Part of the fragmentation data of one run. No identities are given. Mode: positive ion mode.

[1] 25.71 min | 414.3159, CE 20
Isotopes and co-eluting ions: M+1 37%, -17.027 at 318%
44.060 100.0% | 57.069 54.4% | 75.982 11.4% | 91.882 11.4% | 134.136 11.4% | 142.882 11.4% | 218.221 11.4% | 221.802 11.4% | 307.357 11.4% | 328.875 69.6%

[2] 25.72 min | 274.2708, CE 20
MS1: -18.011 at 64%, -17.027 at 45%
43.053 59.0% | 134.972 100.0% | 171.017 11.5% | 182.857 11.5% | 218.834 11.5% | 250.984 11.5% | 271.191 11.5%

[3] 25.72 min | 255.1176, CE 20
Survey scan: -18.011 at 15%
57.067 60.0% | 135.889 15.0% | 136.930 100.0% | 149.939 15.0% | 202.897 15.0% | 206.929 15.0% | 210.975 15.0% | 220.250 15.0% | 233.890 15.0%

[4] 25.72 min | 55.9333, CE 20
51.154 100.0%

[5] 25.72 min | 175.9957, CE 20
47.634 100.0% | 51.520 100.0% | 90.431 100.0% | 141.336 100.0% | 146.754 100.0% | 157.819 100.0% | 161.245 100.0%

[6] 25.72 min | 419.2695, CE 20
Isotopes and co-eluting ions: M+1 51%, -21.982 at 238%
219.984 7.5% | 308.786 7.5% | 317.856 33.3% | 390.650 7.5% | 404.483 7.5% | 415.747 7.5% | 419.270 100.0%

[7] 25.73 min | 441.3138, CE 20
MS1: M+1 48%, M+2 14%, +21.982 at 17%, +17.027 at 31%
45.031 95.9% | 105.129 18.4% | 121.063 85.7% | 133.085 100.0% | 164.915 34.7% | 247.201 75.5% | 271.154 79.6% | 285.895 53.1% | 362.953 73.5% | 407.703 63.3%

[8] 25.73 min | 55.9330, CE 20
44.449 4.8% | 55.933 100.0%

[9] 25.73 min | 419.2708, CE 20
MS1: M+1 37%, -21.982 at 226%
76.061 9.4% | 87.041 9.4% | 161.082 9.4% | 180.096 9.4% | 203.202 9.4% | 261.889 51.0% | 309.904 41.7% | 345.846 44.8% | 347.903 49.0% | 419.272 100.0%

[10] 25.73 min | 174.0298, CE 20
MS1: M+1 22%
41.850 100.0% | 42.832 100.0% | 49.631 100.0% | 69.129 100.0% | 71.382 100.0% | 76.358 100.0% | 81.240 100.0% | 138.540 100.0% | 152.848 100.0% | 162.449 100.0%

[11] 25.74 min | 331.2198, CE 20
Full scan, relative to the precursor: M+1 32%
55.933 58.2% | 57.069 43.0% | 131.959 41.9% | 144.100 43.0% | 154.922 59.3% | 176.994 39.5% | 177.913 64.0% | 190.024 55.8% | 234.951 64.0% | 331.218 100.0%

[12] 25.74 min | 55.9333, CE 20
51.565 13.8% | 52.356 13.8% | 55.937 100.0%

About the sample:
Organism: Homo sapiens
MS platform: Bruker TIMS tof MS
Run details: material: urine; extract: untreated raw urine; factor: Metabolite peak Area; sample source: Urine
Project: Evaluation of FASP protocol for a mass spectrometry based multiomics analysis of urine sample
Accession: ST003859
